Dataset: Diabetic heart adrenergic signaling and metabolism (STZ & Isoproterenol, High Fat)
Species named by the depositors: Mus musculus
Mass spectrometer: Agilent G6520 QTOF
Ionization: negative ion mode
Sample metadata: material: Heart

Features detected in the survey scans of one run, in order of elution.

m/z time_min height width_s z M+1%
475.289 27.48 5.8e2 6 - -
247.049 27.50 1.0e3 12 - -
208.071 27.50 8.1e2 7 - -
281.249 27.52 1.2e3 27 - -
480.970 27.52 1.1e3 19 - -
473.285 27.52 1.1e3 30 - -
713.184 27.52 7.3e2 12 1 62
394.973 27.52 5.8e2 11 - -
291.093 27.53 1.2e3 10 - -
711.943 27.53 6.3e2 24 - -
276.934 27.53 5.7e2 10 - -
488.288 27.55 7.5e2 15 - -
538.961 27.55 6.4e2 11 - -
116.073 27.55 6.0e2 45 - -
489.289 27.56 1.0e3 5 - -
479.301 27.56 8.5e2 8 - -
209.935 27.56 7.3e2 7 - -
247.046 27.58 1.2e3 24 - -
425.263 27.58 8.9e2 6 - -
459.308 27.58 7.0e2 23 - -
233.044 27.60 1.3e3 6 - -
381.234 27.60 1.1e3 9 1 35
581.369 27.60 8.2e2 33 - -
208.073 27.60 7.9e2 10 - -
192.910 27.60 6.2e2 58 - -
242.178 27.60 5.8e2 16 - -
469.279 27.60 5.7e2 18 - -
1122.020 27.61 8.9e2 97 1 38
325.027 27.63 1.2e3 67 - -
273.884 27.63 1.1e3 121 - -
311.911 27.63 8.4e2 25 - -
1017.962 27.63 7.6e2 95 - -
713.191 27.63 7.3e2 30 - -
503.276 27.65 8.9e2 25 - -
358.878 27.65 6.4e2 6 - -
460.282 27.65 6.0e2 7 - -
318.886 27.66 8.4e2 49 - -
434.297 27.66 8.1e2 22 - -
327.029 27.66 7.8e2 13 - -
208.070 27.66 7.1e2 17 - -
442.132 27.66 6.8e2 14 - -
674.488 27.66 5.7e2 7 - -
591.337 27.66 5.7e2 24 - -
351.221 27.68 9.8e2 9 - -
501.266 27.68 7.9e2 12 - -
513.294 27.70 6.1e2 19 - -
637.344 27.70 5.8e2 25 - -
463.275 27.71 7.5e2 6 - -
271.101 27.71 7.4e2 44 - -
449.287 27.71 7.3e2 10 - -
461.280 27.73 1.2e3 41 - -
329.286 27.73 1.1e3 9 - -
395.248 27.73 8.7e2 11 - -
276.930 27.73 7.8e2 18 - -
338.894 27.73 7.2e2 14 - -
280.904 27.73 6.3e2 47 - -
715.185 27.73 5.9e2 23 - -
408.282 27.73 5.8e2 14 - -
379.924 27.73 5.7e2 7 - -
447.277 27.75 1.1e3 24 - -
439.271 27.75 8.7e2 11 - -
501.273 27.75 7.5e2 11 - -
539.138 27.76 6.9e2 5 - -
404.233 27.76 6.7e2 13 - -
463.283 27.78 7.5e2 11 - -
192.070 27.78 7.1e2 40 - -
390.261 27.78 6.5e2 12 - -
293.891 27.78 6.1e2 25 - -
289.061 27.80 1.1e3 10 - -
481.181 27.80 7.3e2 17 - -
335.223 27.80 6.3e2 11 - -
638.206 27.80 6.2e2 7 - -
674.476 27.81 7.0e2 7 - -
377.227 27.81 6.2e2 8 - -
714.192 27.81 5.9e2 5 - -
330.977 27.83 1.0e3 48 - -
418.246 27.83 6.7e2 22 - -
337.901 27.85 9.7e2 17 - -
489.284 27.85 8.9e2 28 - -
269.247 27.85 8.0e2 10 - -
230.987 27.85 6.2e2 29 - -
261.127 27.85 6.2e2 21 - -
515.280 27.85 5.7e2 16 - -
365.230 27.85 5.6e2 18 - -
519.121 27.86 7.5e2 6 - -
435.275 27.86 6.1e2 14 - -
475.298 27.88 7.2e2 20 - -
444.973 27.88 5.9e2 48 - -
465.130 27.90 1.3e3 62 - -
247.049 27.90 1.1e3 23 - -
659.200 27.91 1.2e3 25 - -
136.893 27.91 1.1e3 83 - -
291.091 27.91 8.4e2 8 - -
693.973 27.91 8.4e2 133 - -
302.928 27.91 7.7e2 32 - -
442.136 27.93 7.8e2 45 - -
416.274 27.93 7.6e2 14 - -
635.346 27.93 6.8e2 15 - -
519.113 27.93 6.3e2 23 - -
444.245 27.93 6.3e2 10 - -
274.884 27.95 1.2e3 14 - -
390.251 27.95 6.0e2 6 - -
280.904 27.96 9.2e2 9 - -
380.899 27.96 7.2e2 12 - -
230.918 27.96 6.6e2 18 - -
311.909 27.96 6.5e2 32 - -
192.910 27.96 6.3e2 17 - -
171.134 27.96 6.2e2 17 - -
713.192 27.98 6.0e2 10 - -
111.001 27.98 6.0e2 31 - -
435.283 27.98 5.8e2 10 - -
380.906 28.00 7.8e2 15 - -
275.111 28.01 8.8e2 9 - -
274.883 28.03 9.9e2 31 - -
287.913 28.03 8.0e2 23 - -
339.200 28.03 6.0e2 15 - -
449.295 28.05 7.8e2 11 - -
396.865 28.06 1.2e3 43 - -
293.182 28.06 1.1e3 18 - -
227.203 28.06 1.1e3 30 - -
155.948 28.06 9.0e2 66 - -
469.944 28.06 5.9e2 29 - -
513.293 28.06 5.7e2 11 - -
473.283 28.10 9.1e2 22 - -
337.900 28.10 8.8e2 20 - -
635.354 28.11 7.8e2 7 1 43
577.141 28.11 6.8e2 7 - -
463.282 28.11 6.3e2 16 - -
406.162 28.13 8.2e2 10 - -
369.244 28.13 6.4e2 19 - -
270.899 28.13 5.9e2 18 - -
241.220 28.16 7.7e2 5 - -
313.259 28.18 5.6e2 20 - -
330.290 28.19 6.6e2 23 - -
440.870 28.21 6.6e2 48 - -
503.273 28.23 8.0e2 11 - -
553.196 28.23 5.9e2 10 - -
589.175 28.24 6.9e2 27 - -
503.282 28.24 6.1e2 14 - -
269.246 28.24 6.0e2 22 - -
459.300 28.24 5.7e2 44 - -
361.196 28.26 6.8e2 11 - -
247.046 28.28 1.2e3 14 - -
138.940 28.28 8.3e2 101 - -
157.124 28.28 7.6e2 12 - -
581.372 28.28 5.7e2 8 1 47
247.049 28.29 9.9e2 11 - -
445.237 28.29 8.0e2 25 - -
327.027 28.29 6.0e2 12 - -
241.216 28.31 6.7e2 16 - -
409.247 28.33 7.0e2 21 - -
171.139 28.33 6.7e2 38 - -
996.009 28.33 6.0e2 51 - -
281.247 28.34 7.2e2 8 - -
289.061 28.36 1.3e3 44 - -
416.264 28.36 6.8e2 13 - -
406.161 28.38 8.1e2 17 - -
415.249 28.38 5.7e2 17 - -
156.947 28.39 1.0e3 24 - -
280.987 28.39 6.7e2 8 - -
369.244 28.39 6.2e2 20 - -
463.289 28.39 5.7e2 6 - -
1010.006 28.43 7.6e2 166 - -
380.974 28.44 1.1e3 19 - -
358.881 28.44 6.9e2 50 - -
249.033 28.46 6.0e2 12 - -
397.867 28.46 5.8e2 8 - -
335.903 28.48 9.6e2 31 - -
302.930 28.48 7.8e2 32 - -
332.911 28.48 6.2e2 6 - -
416.266 28.49 7.5e2 10 - -
192.070 28.49 5.8e2 28 - -
487.281 28.51 9.8e2 34 - -
691.977 28.51 6.0e2 82 - -
260.924 28.53 1.1e3 6 - -
314.903 28.53 8.5e2 9 - -
271.099 28.53 7.5e2 51 - -
461.281 28.53 7.2e2 14 - -
241.221 28.53 6.7e2 7 - -
463.280 28.53 6.1e2 8 - -
361.188 28.53 5.7e2 15 - -
247.048 28.54 1.2e3 10 - -
407.275 28.54 1.2e3 31 - -
432.266 28.54 6.3e2 17 - -
274.881 28.56 9.3e2 14 - -
442.139 28.58 8.8e2 22 - -
480.973 28.58 6.8e2 52 - -
406.159 28.59 1.0e3 53 - -
345.081 28.59 6.4e2 9 - -
473.280 28.59 5.6e2 17 - -
358.885 28.61 6.4e2 37 - -
396.865 28.63 1.1e3 41 - -
318.883 28.63 8.3e2 39 - -
330.975 28.63 7.1e2 14 - -
358.880 28.63 6.4e2 34 - -
443.134 28.64 8.9e2 66 - -
380.980 28.64 7.5e2 12 - -
695.175 28.64 7.4e2 26 - -
311.914 28.64 5.7e2 13 - -
230.918 28.66 8.0e2 55 - -
311.169 28.66 8.0e2 6 - -
871.620 28.66 6.3e2 22 - -
407.271 28.68 1.0e3 8 1 41
337.897 28.68 8.2e2 39 - -
416.273 28.68 7.2e2 7 - -
302.925 28.68 7.2e2 11 - -
501.270 28.68 5.7e2 11 - -
289.063 28.69 1.1e3 8 - -
247.051 28.71 1.1e3 12 - -
461.275 28.71 6.3e2 5 - -
314.907 28.73 1.0e3 87 - -
338.896 28.73 8.0e2 21 - -
345.090 28.73 6.2e2 9 - -
275.107 28.74 1.2e3 40 - -
280.904 28.76 7.8e2 38 - -
157.126 28.76 7.1e2 5 - -
503.276 28.76 5.9e2 41 - -
318.147 28.76 5.8e2 8 - -
691.980 28.76 5.7e2 8 - -
284.268 28.78 7.8e2 46 - -
489.282 28.78 6.5e2 63 - -
302.930 28.79 7.5e2 14 - -
416.267 28.79 6.8e2 9 - -
660.203 28.81 9.4e2 48 - -
311.171 28.81 8.5e2 8 - -
364.894 28.81 5.9e2 15 - -
793.311 28.82 7.0e2 16 - -
260.919 28.84 1.0e3 33 - -
335.900 28.86 8.7e2 16 - -
157.123 28.86 7.9e2 23 - -
868.602 28.86 7.1e2 34 - -
379.922 28.86 5.6e2 4 - -
396.868 28.87 8.7e2 10 - -
447.268 28.89 7.1e2 22 - -
318.151 28.89 6.6e2 55 - -
313.908 28.89 6.5e2 68 - -
280.983 28.91 6.3e2 6 - -
159.891 28.91 6.3e2 10 - -
603.962 28.92 1.3e3 161 - -
380.906 28.92 8.3e2 18 - -
461.275 28.92 7.8e2 12 - -
830.283 28.92 7.4e2 9 - -
519.110 28.92 6.9e2 23 - -
293.181 28.96 8.9e2 9 - -
276.933 28.96 7.8e2 12 - -
503.283 28.96 5.7e2 14 - -
310.902 28.99 7.2e2 19 - -
290.061 28.99 5.7e2 10 - -
302.930 28.99 5.7e2 7 - -
232.997 29.01 1.2e3 16 - -
233.044 29.01 1.2e3 12 - -
433.296 29.01 9.2e2 5 - -
285.096 29.01 9.1e2 30 - -
396.864 29.02 1.1e3 43 - -
367.240 29.02 9.0e2 8 - -
416.270 29.02 6.2e2 9 - -
996.014 29.02 5.9e2 30 - -
248.977 29.04 1.1e3 14 - -
361.195 29.04 6.5e2 9 - -
273.884 29.06 9.2e2 36 - -
711.942 29.06 8.9e2 104 - -
171.139 29.06 8.1e2 32 - -
447.273 29.06 7.4e2 58 - -
155.947 29.06 7.3e2 62 - -
784.617 29.06 6.0e2 31 - -
260.921 29.07 1.2e3 57 - -
868.612 29.07 7.3e2 19 - -
648.464 29.09 6.1e2 12 - -
230.988 29.09 6.0e2 15 - -
793.309 29.11 9.5e2 15 - -
700.496 29.11 8.0e2 46 - -
966.000 29.11 7.9e2 86 - -
102.977 29.12 6.5e2 14 - -
332.911 29.12 5.6e2 12 - -
227.202 29.14 1.1e3 204 - -
311.168 29.14 9.4e2 19 - -
302.927 29.14 9.0e2 10 - -
330.980 29.16 8.6e2 16 - -
287.911 29.16 7.3e2 20 - -
197.809 29.16 6.9e2 15 - -
380.976 29.17 9.7e2 27 - -
691.978 29.17 7.7e2 48 - -
174.955 29.17 7.6e2 9 - -
830.290 29.17 7.0e2 12 - -
241.219 29.17 6.2e2 15 - -
358.884 29.17 5.7e2 6 - -
432.259 29.19 6.0e2 13 - -
466.134 29.19 5.9e2 8 - -
991.953 29.22 9.9e2 173 - -
635.212 29.22 6.1e2 16 - -
234.998 29.22 5.6e2 7 - -
1161.994 29.22 5.6e2 26 - -
291.088 29.24 1.2e3 6 - -
380.903 29.24 7.7e2 18 - -
311.173 29.24 7.2e2 12 - -
302.930 29.24 6.3e2 9 - -
433.295 29.26 9.0e2 16 - -
280.904 29.26 8.6e2 32 - -
845.612 29.27 8.8e2 53 - -
116.072 29.27 6.7e2 65 - -
325.186 29.29 1.1e3 23 - -
830.283 29.29 7.7e2 11 - -
440.871 29.29 7.5e2 48 - -
816.573 29.29 6.6e2 5 - -
298.918 29.29 5.8e2 12 - -
281.250 29.29 5.8e2 24 - -
111.001 29.29 5.7e2 67 - -
603.962 29.31 1.3e3 124 - -
442.137 29.32 8.7e2 114 - -
338.896 29.32 8.1e2 35 - -
325.024 29.34 1.3e3 14 - -
316.883 29.34 1.1e3 121 - -
157.125 29.34 6.4e2 15 - -
487.283 29.36 7.2e2 32 - -
98.953 29.36 6.2e2 32 - -
330.977 29.37 9.5e2 6 - -
311.167 29.37 8.5e2 9 - -
416.267 29.39 6.7e2 36 - -
274.885 29.41 7.6e2 13 - -
816.581 29.41 6.8e2 10 1 46
647.465 29.42 1.3e3 144 - -
1159.993 29.44 1.1e3 165 - -
174.955 29.44 9.5e2 27 - -
443.140 29.44 6.6e2 8 - -
276.931 29.44 5.9e2 24 - -
846.621 29.44 5.6e2 12 - -
248.974 29.46 1.2e3 79 - -
711.938 29.46 8.6e2 23 - -
599.235 29.46 7.1e2 25 - -
171.139 29.46 7.0e2 35 - -
197.811 29.47 6.2e2 7 - -
234.997 29.47 5.9e2 11 - -
635.212 29.47 5.9e2 20 - -
465.129 29.49 1.2e3 34 - -
273.886 29.49 8.4e2 11 - -
984.994 29.49 5.7e2 29 - -
407.283 29.49 5.6e2 6 - -
311.911 29.50 6.4e2 69 - -
293.179 29.52 1.1e3 55 - -
316.881 29.52 9.3e2 15 - -
785.620 29.52 5.7e2 55 - -
443.131 29.54 8.7e2 15 - -
335.904 29.54 7.1e2 67 - -
135.895 29.54 5.9e2 47 - -
242.962 29.54 5.9e2 35 - -
230.987 29.54 5.8e2 18 - -
675.488 29.55 5.7e2 6 - -
693.972 29.57 8.1e2 96 - -
433.298 29.57 7.7e2 13 - -
281.247 29.59 7.7e2 8 - -
433.291 29.59 7.7e2 53 - -
313.910 29.59 6.3e2 10 - -
613.898 29.59 6.3e2 5 - -
544.968 29.59 5.8e2 18 - -
311.170 29.60 9.1e2 13 - -
302.928 29.60 7.9e2 18 - -
489.279 29.60 5.7e2 8 - -
330.977 29.62 8.6e2 9 - -
325.027 29.64 8.1e2 5 - -
271.102 29.64 7.6e2 56 - -
487.280 29.64 6.2e2 13 - -
966.000 29.64 5.7e2 18 - -
325.183 29.65 1.1e3 14 - -
214.914 29.65 1.1e3 29 - -
292.892 29.67 1.1e3 47 - -
392.291 29.67 1.0e3 105 - -
407.276 29.67 6.9e2 8 - -
432.261 29.67 6.1e2 15 - -
241.218 29.69 9.5e2 89 - -
102.977 29.69 7.8e2 14 - -
675.480 29.69 6.5e2 33 - -
380.904 29.70 6.5e2 9 - -
316.883 29.72 1.3e3 15 - -
406.159 29.72 1.1e3 30 - -
440.870 29.72 6.7e2 83 - -
208.072 29.74 1.1e3 87 - -
177.042 29.75 1.1e3 121 - -
311.167 29.75 9.1e2 8 - -
443.137 29.75 8.3e2 8 - -
230.915 29.75 6.8e2 7 - -
195.032 29.75 5.8e2 19 - -
330.920 29.77 1.2e3 130 - -
816.579 29.77 6.5e2 7 1 62
332.915 29.77 5.9e2 13 - -
843.596 29.80 7.7e2 73 - -
298.912 29.82 5.8e2 38 - -
280.907 29.84 6.0e2 24 - -
177.899 29.84 5.8e2 13 - -
156.949 29.85 6.2e2 28 - -
235.000 29.85 5.7e2 16 - -
430.976 29.87 1.0e3 39 - -
465.123 29.87 1.0e3 10 - -
281.247 29.87 6.1e2 16 - -
830.282 29.89 1.1e3 13 - -
380.902 29.90 6.9e2 16 - -
146.031 29.92 1.0e3 12 - -
700.499 29.92 8.5e2 101 - -
443.130 29.92 8.2e2 13 - -
202.055 29.92 6.9e2 51 - -
197.808 29.92 5.8e2 32 - -
